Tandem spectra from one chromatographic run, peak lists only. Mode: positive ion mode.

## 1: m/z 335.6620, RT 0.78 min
[153.9946, 9]
[157.9926, 2]
[170.1185, 2]
[172.0079, 4]
[182.0287, 2]
[185.0069, 3]
[188.1271, 15]
[202.0590, 3]
[205.0605, 4]
[206.1374, 100]
[207.1393, 8]
[208.1374, 3]
[210.0373, 3]
[212.0351, 8]
[214.0347, 3]
[230.0489, 11]
[233.0981, 4]
[234.0898, 4]
[242.0470, 11]
[243.0509, 2]
[259.0621, 3]
[260.0605, 18]
[278.0574, 3]
[282.0556, 2]
[318.1198, 3]
[333.1307, 3]

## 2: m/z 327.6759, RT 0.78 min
[86.0614, 2]
[142.0190, 3]
[160.0272, 4]
[166.0810, 2]
[174.0787, 4]
[188.1264, 9]
[205.0342, 2]
[206.1362, 20]
[225.1113, 100]
[234.1241, 2]
[244.0835, 14]
[246.1285, 7]
[262.0913, 3]
[264.1222, 2]
[266.1400, 2]
[310.1321, 6]
[311.1304, 5]
[327.6756, 28]

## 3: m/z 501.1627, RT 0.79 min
[188.1314, 62]
[189.1342, 11]
[205.0634, 10]
[206.1327, 9]
[212.0392, 28]
[228.1199, 24]
[230.0483, 20]
[242.0470, 31]
[258.0566, 12]
[260.0544, 88]
[278.0146, 12]
[278.0682, 13]
[280.1302, 10]
[285.1434, 9]
[295.1263, 23]
[296.0340, 100]
[297.0402, 24]
[298.0325, 20]
[298.0671, 22]
[301.0838, 14]
[317.1239, 20]
[335.1281, 17]
[337.1335, 10]
[391.1263, 15]
[465.1860, 100]
[466.1907, 34]
[467.2050, 23]
[501.1634, 25]

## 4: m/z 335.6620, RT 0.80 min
[76.0773, 4]
[85.9677, 3]
[89.9624, 3]
[102.0562, 7]
[113.0604, 3]
[124.1089, 3]
[129.9938, 3]
[149.0099, 3]
[153.9922, 5]
[160.0236, 2]
[170.1180, 4]
[172.0055, 4]
[182.0125, 3]
[188.1276, 15]
[205.0663, 4]
[206.1372, 100]
[207.1430, 11]
[208.1257, 3]
[212.0347, 12]
[227.0220, 2]
[228.1286, 3]
[230.0444, 22]
[233.0916, 6]
[242.0477, 13]
[258.0605, 4]
[260.0578, 34]
[301.0814, 10]
[333.1280, 3]

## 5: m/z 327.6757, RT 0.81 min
[102.0521, 3]
[124.0840, 4]
[137.0725, 3]
[170.1191, 3]
[174.0875, 4]
[183.0859, 3]
[188.1256, 22]
[188.1779, 3]
[205.9892, 2]
[206.1414, 18]
[207.1460, 6]
[215.0805, 3]
[225.0392, 2]
[225.1126, 100]
[226.1119, 4]
[227.1147, 7]
[234.1122, 3]
[244.0870, 8]
[245.0945, 3]
[262.0945, 9]
[285.1121, 2]
[292.1158, 3]
[310.1298, 8]
[327.6757, 11]

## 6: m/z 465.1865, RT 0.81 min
[184.0001, 8]
[188.1260, 33]
[197.1288, 8]
[202.0543, 8]
[206.1369, 25]
[213.0474, 13]
[227.0212, 9]
[230.0473, 8]
[232.0397, 7]
[242.0484, 11]
[243.1358, 18]
[259.0505, 19]
[260.0595, 42]
[260.1582, 11]
[277.0602, 23]
[279.0655, 11]
[286.0959, 11]
[316.1081, 26]
[334.1228, 21]
[335.1271, 11]
[344.1011, 26]
[368.1316, 12]
[372.1095, 8]
[389.1133, 10]
[446.1690, 13]
[447.1834, 10]
[463.1856, 13]
[465.1866, 100]

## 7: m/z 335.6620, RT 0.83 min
[102.0537, 6]
[160.1309, 3]
[170.1157, 4]
[172.0023, 7]
[182.0295, 7]
[188.1260, 13]
[188.1792, 3]
[195.0167, 3]
[202.0499, 6]
[205.0621, 5]
[206.0872, 3]
[206.1368, 100]
[207.1406, 13]
[207.1832, 3]
[211.0435, 3]
[212.0370, 11]
[222.1110, 4]
[230.0437, 18]
[233.0931, 3]
[242.0473, 21]
[243.0471, 6]
[253.0551, 8]
[260.0554, 31]
[261.0602, 5]
[269.1267, 3]
[278.0693, 7]
[283.0694, 6]
[317.1041, 4]

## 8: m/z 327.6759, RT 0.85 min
[122.9950, 3]
[178.0818, 2]
[183.0428, 2]
[188.1262, 15]
[194.0938, 6]
[201.0855, 3]
[206.1355, 13]
[214.0781, 7]
[216.1027, 4]
[221.0517, 2]
[225.0732, 2]
[225.1113, 100]
[226.1554, 2]
[244.0831, 8]
[246.1308, 5]
[247.1203, 2]
[285.1087, 3]
[327.6789, 22]

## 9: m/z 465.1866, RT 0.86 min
[110.0733, 10]
[171.0244, 12]
[188.1233, 27]
[189.1331, 14]
[205.0638, 14]
[206.1411, 13]
[214.0154, 15]
[221.0056, 14]
[229.0405, 20]
[230.0424, 19]
[242.0482, 26]
[243.1280, 11]
[259.0458, 27]
[260.0571, 49]
[261.0666, 12]
[261.1427, 14]
[262.0554, 14]
[286.0941, 17]
[298.0936, 10]
[316.1057, 21]
[329.0856, 11]
[334.1169, 51]
[335.1249, 46]
[344.1070, 17]
[389.1092, 10]
[390.1196, 13]
[446.1600, 12]
[465.1819, 100]

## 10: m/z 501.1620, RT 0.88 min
[172.0003, 6]
[188.1288, 22]
[189.1292, 6]
[192.9600, 6]
[202.0477, 6]
[211.0416, 7]
[212.0324, 17]
[220.0599, 6]
[228.1267, 7]
[242.0509, 9]
[258.0567, 6]
[260.0540, 29]
[261.0577, 9]
[280.0143, 6]
[294.0402, 7]
[295.1205, 6]
[296.0338, 48]
[297.0379, 15]
[298.0240, 13]
[298.0566, 7]
[302.1032, 6]
[303.0854, 5]
[335.1277, 17]
[337.0542, 11]
[390.1176, 10]
[465.1867, 100]
[466.1876, 17]
[467.1880, 12]

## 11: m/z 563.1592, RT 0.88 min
[155.9710, 12]
[182.0255, 15]
[188.1250, 26]
[207.1393, 14]
[212.0439, 13]
[213.0291, 15]
[230.0446, 26]
[242.0494, 39]
[248.0597, 13]
[258.0608, 15]
[260.0581, 32]
[263.1374, 11]
[273.0829, 11]
[278.0726, 48]
[280.0644, 16]
[334.1100, 10]
[335.1209, 24]
[336.1222, 12]
[340.0191, 23]
[356.0343, 24]
[358.0275, 100]
[359.0305, 17]
[372.1133, 10]
[464.1880, 17]
[465.1893, 61]
[467.1858, 12]
[510.0937, 13]
[563.1622, 42]

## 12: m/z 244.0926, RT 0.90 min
[115.0895, 20]
[173.5771, 24]
[225.4128, 4]
[244.0931, 100]

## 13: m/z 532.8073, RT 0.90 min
[174.0808, 5]
[188.1257, 8]
[206.1346, 3]
[225.1113, 100]
[226.1154, 2]
[244.0844, 8]
[246.1308, 2]
[327.6775, 74]
[328.1792, 22]
[328.6779, 10]
[329.1816, 2]

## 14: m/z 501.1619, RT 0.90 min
[172.0061, 8]
[188.1292, 16]
[192.9666, 10]
[203.9956, 10]
[205.0646, 8]
[212.0379, 19]
[228.1112, 7]
[230.0426, 16]
[241.0502, 6]
[242.0458, 13]
[260.0530, 41]
[278.0215, 12]
[279.1415, 6]
[280.0181, 9]
[282.0277, 9]
[296.0315, 67]
[298.0324, 28]
[317.1116, 14]
[319.0415, 6]
[335.1185, 8]
[337.0617, 19]
[345.1087, 7]
[363.9265, 7]
[463.1898, 9]
[465.1844, 100]
[466.1920, 11]
[499.1237, 14]
[501.1666, 10]

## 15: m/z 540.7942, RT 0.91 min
[170.1183, 4]
[188.1272, 8]
[189.1325, 2]
[206.1372, 100]
[207.1396, 14]
[212.0349, 6]
[230.0407, 3]
[231.0533, 2]
[233.0989, 2]
[242.0465, 11]
[243.0516, 4]
[258.0591, 3]
[260.0582, 24]
[261.0640, 3]
[262.0522, 3]
[335.1242, 14]
[335.1595, 3]
[336.1258, 4]
[336.1710, 5]
[463.1932, 6]
[465.1880, 59]
[466.1916, 10]
[467.1923, 3]

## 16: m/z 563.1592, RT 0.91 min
[206.0669, 8]
[212.0343, 10]
[213.0375, 17]
[215.0403, 10]
[229.0550, 8]
[230.0477, 13]
[242.0491, 18]
[244.1351, 11]
[253.0980, 11]
[258.0544, 9]
[260.0599, 46]
[261.0594, 13]
[262.0687, 9]
[278.0642, 18]
[335.1269, 22]
[340.0187, 13]
[357.0398, 9]
[358.0274, 100]
[359.0328, 12]
[361.1685, 9]
[372.1021, 9]
[385.3255, 8]
[399.0472, 18]
[464.1750, 28]
[465.1857, 58]
[468.1995, 8]
[545.2575, 8]
[563.1630, 36]

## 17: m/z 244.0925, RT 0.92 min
[198.1255, 17]
[244.0955, 100]

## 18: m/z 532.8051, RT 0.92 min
[188.1291, 6]
[214.0737, 2]
[225.1120, 100]
[226.1112, 4]
[244.0873, 8]
[327.6778, 73]
[328.1772, 21]
[328.6779, 7]

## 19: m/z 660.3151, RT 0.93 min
[206.1381, 5]
[218.0406, 3]
[242.0458, 3]
[250.0564, 18]
[262.1124, 3]
[267.1211, 6]
[268.0648, 14]
[277.1017, 4]
[307.0413, 3]
[322.1090, 3]
[325.0894, 3]
[325.1230, 14]
[326.1198, 3]
[335.1105, 8]
[336.1176, 4]
[351.1156, 3]
[420.1631, 3]
[437.1718, 5]
[437.2072, 3]
[453.0941, 4]
[453.1625, 4]
[453.1896, 8]
[454.1880, 15]
[455.1867, 100]
[456.1894, 38]
[457.1893, 8]
[465.1898, 3]
[563.1600, 8]

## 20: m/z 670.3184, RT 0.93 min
[188.1273, 8]
[202.0485, 7]
[205.0588, 11]
[212.0373, 27]
[214.0435, 6]
[217.0987, 7]
[220.0707, 9]
[230.0499, 9]
[240.0269, 8]
[242.0441, 26]
[260.0529, 10]
[261.0632, 8]
[297.0925, 7]
[301.0821, 8]
[335.0834, 9]
[335.1263, 24]
[336.1401, 6]
[374.1145, 8]
[429.1602, 11]
[447.1797, 7]
[462.0427, 6]
[463.2020, 9]
[464.1902, 9]
[465.1905, 100]
[466.1193, 8]
[466.1913, 26]
[466.2722, 8]
[482.3042, 7]

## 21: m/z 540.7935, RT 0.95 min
[170.1173, 3]
[172.0041, 2]
[188.1257, 8]
[206.1375, 100]
[207.1405, 14]
[208.1477, 2]
[212.0366, 7]
[230.0441, 3]
[240.0378, 3]
[242.0442, 9]
[260.0578, 22]
[261.0607, 7]
[278.0683, 4]
[335.1258, 14]
[335.6621, 6]
[336.1603, 4]
[336.6685, 2]
[372.1117, 3]
[390.1188, 5]
[447.1849, 2]
[463.1977, 4]
[465.1880, 50]
[466.1850, 11]
[467.1867, 6]

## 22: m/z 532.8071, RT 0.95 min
[174.0818, 3]
[188.1260, 5]
[189.1276, 3]
[206.1376, 4]
[214.0717, 5]
[215.0788, 2]
[225.1110, 100]
[226.1144, 6]
[244.0857, 9]
[245.0871, 2]
[246.1302, 3]
[327.6776, 65]
[328.1793, 19]
[328.6823, 4]
[329.6744, 3]

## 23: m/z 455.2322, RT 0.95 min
[170.1167, 13]
[188.1216, 9]
[201.0807, 5]
[206.1102, 8]
[206.1372, 100]
[206.1739, 5]
[207.1385, 20]
[220.0504, 7]
[221.1179, 6]
[223.0586, 5]
[230.0915, 12]
[250.0496, 16]
[251.1016, 12]
[252.0665, 7]
[253.1075, 9]
[269.0750, 6]
[287.1643, 7]
[305.1603, 20]
[305.1994, 5]
[309.0501, 5]
[321.1084, 5]
[323.1057, 11]
[323.1404, 8]
[335.1119, 7]
[360.1509, 9]
[435.2238, 86]
[436.2386, 10]
[453.1577, 6]

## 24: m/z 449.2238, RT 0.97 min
[207.1312, 4]
[242.0881, 3]
[244.0932, 100]
[245.0912, 15]
[246.0981, 13]
[247.1218, 4]

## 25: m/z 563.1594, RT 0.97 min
[184.0430, 16]
[188.1402, 14]
[199.0538, 15]
[206.1389, 24]
[227.9669, 20]
[230.0437, 37]
[240.0360, 19]
[242.0540, 34]
[260.0623, 77]
[261.0631, 20]
[268.0563, 17]
[278.0664, 42]
[340.0166, 27]
[350.1351, 19]
[356.0347, 14]
[358.0280, 92]
[359.2846, 14]
[364.1259, 19]
[372.1045, 13]
[396.9799, 14]
[397.0584, 14]
[431.1605, 17]
[460.1974, 14]
[464.1684, 34]
[465.1872, 100]
[465.2441, 19]
[466.1910, 33]
[509.1049, 15]

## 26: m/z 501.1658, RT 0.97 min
[173.9843, 10]
[185.9816, 14]
[188.1257, 49]
[204.0011, 33]
[205.0651, 21]
[206.1381, 12]
[212.0327, 32]
[230.0444, 17]
[240.0255, 10]
[243.0504, 17]
[260.0549, 79]
[261.0542, 17]
[278.0693, 17]
[296.0327, 75]
[296.0843, 11]
[297.1506, 16]
[298.0046, 16]
[298.0302, 34]
[301.0822, 11]
[335.1250, 40]
[336.1356, 15]
[369.0573, 12]
[465.1847, 100]
[465.2692, 14]
[466.1850, 26]
[467.1785, 20]
[487.1449, 12]
[501.1705, 24]

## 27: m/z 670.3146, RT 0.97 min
[184.0019, 9]
[188.1267, 11]
[202.0547, 13]
[206.1350, 9]
[210.0450, 11]
[229.1244, 9]
[230.0451, 19]
[235.0923, 10]
[242.0444, 21]
[245.0481, 10]
[252.0490, 10]
[260.0526, 47]
[261.0463, 10]
[328.1184, 9]
[335.1380, 24]
[360.0628, 8]
[390.1168, 17]
[391.1362, 11]
[429.1562, 8]
[447.1692, 14]
[448.1787, 8]
[464.1810, 12]
[465.1873, 100]
[466.1867, 36]
[468.1867, 17]
[469.1749, 11]
[501.3325, 11]
[558.2276, 8]

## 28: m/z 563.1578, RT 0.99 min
[184.0121, 24]
[185.9806, 12]
[205.0563, 25]
[212.0356, 39]
[230.0479, 17]
[242.0480, 31]
[258.0542, 13]
[260.0544, 43]
[278.0723, 42]
[301.0793, 33]
[302.0833, 15]
[335.1225, 19]
[337.1288, 17]
[340.0247, 21]
[356.0349, 29]
[357.1065, 14]
[358.0267, 100]
[359.0301, 15]
[360.1658, 12]
[390.1136, 19]
[399.0526, 24]
[444.1661, 13]
[464.1732, 47]
[465.1870, 80]
[466.1805, 33]
[527.1371, 13]
[545.1666, 12]
[563.1594, 77]

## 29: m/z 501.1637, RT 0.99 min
[157.9926, 15]
[162.9660, 12]
[188.1234, 11]
[192.9729, 9]
[205.0643, 11]
[206.1414, 11]
[212.0336, 16]
[230.0469, 7]
[231.0438, 7]
[242.0406, 8]
[243.0503, 8]
[258.0608, 11]
[260.0586, 30]
[278.0253, 7]
[278.0786, 10]
[283.0708, 13]
[293.1222, 6]
[294.1583, 7]
[295.0508, 8]
[296.0306, 71]
[297.0376, 22]
[298.0329, 19]
[299.1054, 9]
[312.0167, 7]
[337.0699, 12]
[463.1940, 8]
[465.1850, 100]
[466.1855, 9]

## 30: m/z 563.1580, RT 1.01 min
[126.8603, 10]
[171.9983, 9]
[188.1230, 11]
[202.0536, 12]
[206.1359, 9]
[210.0348, 10]
[232.0655, 10]
[233.9622, 9]
[242.0397, 15]
[259.0550, 9]
[260.0562, 96]
[276.0732, 8]
[278.0683, 23]
[301.0870, 11]
[316.0968, 11]
[356.0231, 9]
[357.0143, 9]
[358.0335, 100]
[359.0188, 17]
[397.1174, 10]
[399.0624, 40]
[401.9878, 12]
[447.1787, 11]
[464.1832, 26]
[465.1895, 60]
[466.2095, 11]
[467.1977, 13]
[563.1520, 50]

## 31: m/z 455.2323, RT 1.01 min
[170.1160, 5]
[189.1306, 5]
[195.0551, 11]
[206.1368, 89]
[207.1421, 12]
[212.0851, 6]
[228.1378, 6]
[230.0935, 9]
[250.0581, 17]
[251.0982, 5]
[267.1237, 6]
[268.0613, 7]
[287.0432, 7]
[287.1443, 6]
[288.1930, 6]
[305.1620, 17]
[321.1099, 6]
[322.1178, 9]
[323.0019, 5]
[324.1165, 5]
[325.1281, 10]
[326.1222, 5]
[334.1008, 6]
[335.1077, 6]
[360.1561, 15]
[387.2087, 11]
[435.2267, 100]
[435.2806, 7]

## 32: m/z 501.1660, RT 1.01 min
[165.9677, 13]
[203.9848, 11]
[212.0358, 10]
[226.0311, 9]
[230.0507, 14]
[242.0452, 21]
[248.0830, 9]
[253.0549, 9]
[260.0537, 24]
[260.0873, 12]
[262.0528, 14]
[276.1385, 9]
[278.0221, 11]
[278.0595, 9]
[295.0361, 13]
[296.0312, 84]
[297.0389, 15]
[298.0291, 14]
[299.0358, 10]
[301.0815, 13]
[335.1330, 30]
[390.1230, 9]
[399.1280, 11]
[447.1693, 10]
[463.1230, 10]
[465.1886, 100]
[466.1889, 12]
[467.1886, 13]

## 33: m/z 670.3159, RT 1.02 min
[184.0038, 4]
[205.0621, 12]
[212.0336, 3]
[213.0410, 4]
[242.0478, 13]
[243.0444, 10]
[260.0575, 19]
[264.1169, 4]
[278.0562, 5]
[283.0717, 5]
[292.0472, 4]
[317.1121, 4]
[318.0656, 5]
[334.0859, 4]
[334.1107, 6]
[335.1439, 6]
[364.0493, 3]
[371.0876, 4]
[390.1277, 4]
[447.1768, 9]
[462.1889, 5]
[464.1793, 4]
[465.1882, 100]
[465.2426, 5]
[466.1829, 10]
[467.1190, 6]
[467.1743, 6]
[477.9855, 3]

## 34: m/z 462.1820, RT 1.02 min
[143.9818, 24]
[184.9742, 25]
[188.1270, 49]
[193.0083, 20]
[200.0325, 22]
[201.0401, 45]
[205.0272, 40]
[205.0912, 20]
[207.1397, 25]
[233.0693, 31]
[242.0442, 64]
[258.0622, 32]
[259.0469, 100]
[260.0560, 59]
[286.1018, 28]
[296.0820, 36]
[327.1060, 19]
[332.1123, 27]
[334.1103, 61]
[335.1273, 74]
[343.0878, 19]
[372.0790, 23]
[375.0931, 21]
[389.0992, 25]
[428.1493, 28]
[446.1748, 48]
[460.1909, 35]
[462.1778, 83]

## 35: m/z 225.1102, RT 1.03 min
[175.8725, 20]
[188.1256, 27]
[194.0994, 25]
[196.1245, 6]
[209.0965, 21]
[216.1053, 17]
[225.1116, 100]

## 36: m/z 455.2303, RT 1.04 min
[174.0754, 6]
[188.1241, 13]
[196.0587, 5]
[206.1386, 19]
[207.1393, 8]
[211.0739, 5]
[228.1202, 20]
[230.0916, 6]
[247.1056, 5]
[248.1097, 13]
[249.0796, 6]
[250.0582, 7]
[251.0638, 6]
[258.1213, 6]
[268.0641, 8]
[269.0633, 8]
[302.1509, 7]
[305.1620, 7]
[306.1567, 5]
[322.1052, 6]
[325.1201, 5]
[360.1515, 5]
[361.1581, 5]
[399.0529, 7]
[435.2257, 100]
[435.2952, 6]
[436.2298, 35]
[453.1931, 12]

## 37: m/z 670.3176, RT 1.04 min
[188.1251, 5]
[202.0485, 4]
[205.0379, 5]
[212.0292, 8]
[242.0474, 19]
[260.0564, 46]
[261.0675, 6]
[283.0718, 4]
[289.8106, 5]
[293.0462, 5]
[317.1172, 9]
[334.0824, 8]
[335.1286, 19]
[336.1320, 5]
[372.1218, 5]
[374.1033, 5]
[447.1766, 5]
[462.1534, 7]
[463.1991, 8]
[464.1447, 6]
[465.1392, 12]
[465.1859, 100]
[465.2909, 5]
[466.1053, 10]
[466.1863, 26]
[467.1904, 8]
[623.0289, 4]
[624.0745, 5]

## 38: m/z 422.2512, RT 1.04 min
[180.0870, 59]
[188.1254, 19]
[198.0921, 20]
[206.1373, 51]
[210.1079, 22]
[216.0619, 7]
[217.1238, 100]
[303.1642, 13]
[310.1429, 20]
[319.6904, 68]
[320.6953, 33]
[379.2467, 5]
[389.1395, 14]

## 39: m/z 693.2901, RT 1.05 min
[212.0411, 26]
[244.0858, 53]
[245.0798, 16]
[260.0654, 28]
[262.0924, 34]
[279.0615, 21]
[301.0757, 22]
[321.0838, 21]
[338.0976, 28]
[340.1007, 21]
[393.0898, 34]
[425.1318, 21]
[449.2162, 57]
[450.2265, 30]
[463.1959, 22]
[464.1838, 25]
[465.1839, 51]
[470.1635, 36]
[471.1557, 41]
[471.1897, 19]
[485.1902, 100]
[486.1762, 21]
[487.1909, 58]
[488.1653, 62]
[488.1904, 46]
[488.2586, 23]
[489.2224, 24]
[490.2146, 19]

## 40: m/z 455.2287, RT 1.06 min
[174.0365, 10]
[175.0971, 19]
[206.1417, 42]
[207.1425, 10]
[210.0387, 8]
[212.0322, 8]
[212.0869, 8]
[220.0467, 8]
[224.0547, 7]
[228.1172, 48]
[230.0926, 61]
[235.0529, 9]
[248.0541, 8]
[249.0906, 8]
[249.1465, 11]
[250.0525, 45]
[251.0993, 15]
[267.1142, 8]
[288.0872, 8]
[302.1519, 10]
[320.1602, 9]
[322.1041, 11]
[322.1360, 11]
[435.2218, 100]
[436.2307, 38]
[438.1845, 12]
[453.1818, 12]
[453.3195, 8]

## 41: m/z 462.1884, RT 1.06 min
[174.9559, 20]
[188.1296, 24]
[201.0426, 29]
[202.0534, 33]
[206.1397, 23]
[210.0173, 19]
[212.0383, 27]
[230.0443, 23]
[243.0495, 25]
[244.0499, 17]
[259.0491, 59]
[260.0641, 33]
[262.0592, 38]
[275.0649, 34]
[277.0645, 20]
[278.0661, 17]
[286.0995, 45]
[300.0752, 22]
[316.1060, 27]
[331.1393, 17]
[334.1231, 100]
[335.1209, 82]
[342.0896, 20]
[374.1113, 17]
[390.1276, 19]
[398.1415, 17]
[446.1696, 27]
[460.1836, 80]

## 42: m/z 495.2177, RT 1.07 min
[169.0173, 12]
[206.1367, 22]
[214.0723, 29]
[242.0433, 7]
[244.0848, 100]
[245.0833, 13]
[246.2308, 4]
[247.0408, 15]
[260.0552, 13]
[262.1046, 9]
[286.1105, 6]
[289.0755, 10]
[290.0884, 49]
[291.1233, 14]
[308.1067, 8]
[332.1231, 18]
[344.1254, 10]
[347.1383, 21]
[374.1457, 65]
[375.1415, 22]
[431.2113, 6]
[449.2224, 60]
[450.2053, 7]
[450.2538, 3]
[451.2260, 20]
[456.9642, 3]
[495.2214, 20]

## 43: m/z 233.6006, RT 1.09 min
[76.0780, 21]
[129.9926, 29]
[154.9999, 10]
[156.0959, 20]
[166.0086, 13]
[172.0008, 46]
[182.0309, 45]
[188.0278, 14]
[188.1257, 46]
[190.1414, 12]
[193.9329, 20]
[202.0490, 14]
[206.1375, 59]
[207.1404, 56]
[212.0356, 100]
[214.0322, 24]
[215.1240, 21]
[228.0463, 6]
[230.0506, 30]
[231.0372, 20]

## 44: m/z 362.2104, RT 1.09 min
[133.0266, 5]
[157.0823, 27]
[158.0434, 4]
[206.1383, 4]
[213.1612, 8]
[228.1194, 100]
[228.1946, 2]
[229.1145, 12]
[230.8397, 6]
[230.9363, 2]
[257.1132, 5]
[269.1495, 13]
[300.8940, 4]
[360.0546, 4]

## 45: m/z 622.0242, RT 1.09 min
[197.1274, 5]
[214.0557, 6]
[248.9122, 4]
[274.9300, 4]
[275.0358, 2]
[307.9479, 5]
[309.9534, 7]
[313.9295, 4]
[330.8329, 2]
[332.9338, 6]
[340.0989, 3]
[354.9282, 5]
[371.9696, 3]
[382.1136, 4]
[391.9666, 5]
[393.9531, 13]
[393.9907, 5]
[394.9737, 2]
[415.9775, 11]
[417.1836, 5]
[419.1289, 7]
[434.9636, 4]
[457.9800, 3]
[465.1783, 2]
[465.2131, 5]
[539.9894, 8]
[558.0181, 9]
[622.0261, 100]

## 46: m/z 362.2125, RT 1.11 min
[128.1143, 6]
[157.0861, 14]
[159.9263, 2]
[228.0922, 6]
[228.1195, 100]
[229.1206, 12]
[232.0703, 3]
[325.1091, 5]
[345.1502, 5]

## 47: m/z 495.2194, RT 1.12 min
[156.0768, 21]
[169.0156, 20]
[181.9750, 21]
[206.1487, 19]
[210.2278, 8]
[214.0710, 21]
[228.0511, 12]
[229.1095, 21]
[233.0947, 10]
[244.0890, 100]
[245.0834, 19]
[262.0988, 28]
[263.0961, 12]
[264.0884, 16]
[267.1212, 12]
[272.0829, 15]
[290.0877, 21]
[291.0618, 19]
[291.1285, 15]
[347.1431, 16]
[356.1331, 21]
[374.1466, 32]
[375.1454, 31]
[408.2550, 13]
[416.1147, 9]
[449.1429, 9]
[449.2151, 58]
[450.2172, 40]

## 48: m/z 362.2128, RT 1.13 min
[129.0409, 13]
[156.0779, 10]
[157.0852, 31]
[202.0481, 12]
[228.0840, 7]
[228.1216, 100]
[229.1190, 21]
[315.9467, 7]
[320.1080, 5]
[344.0104, 11]

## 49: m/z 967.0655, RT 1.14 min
[207.1452, 18]
[228.1175, 22]
[228.9059, 8]
[229.1192, 7]
[260.0554, 6]
[416.7476, 7]
[423.9800, 7]
[433.9465, 5]
[453.9560, 7]
[461.9415, 4]
[507.9327, 5]
[547.0098, 8]
[559.0334, 7]
[563.9535, 11]
[585.9642, 9]
[667.1437, 7]
[677.9820, 8]
[719.8345, 7]
[769.9946, 4]
[789.9918, 12]
[822.0734, 6]
[833.2298, 11]
[921.4757, 5]
[922.0210, 100]
[922.8677, 6]
[923.0064, 17]
[924.0209, 5]
[927.4853, 4]

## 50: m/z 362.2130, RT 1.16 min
[157.0859, 44]
[198.0663, 8]
[201.1215, 8]
[228.1205, 100]
[229.1227, 12]
[283.1930, 3]
[328.1195, 7]
[360.3610, 7]

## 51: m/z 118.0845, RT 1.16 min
[118.0869, 100]

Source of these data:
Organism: Homo sapiens
Mass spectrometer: maXis
Preparation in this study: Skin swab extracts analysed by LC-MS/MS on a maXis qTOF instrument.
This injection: material: skin swab extract
Project: skin swabs
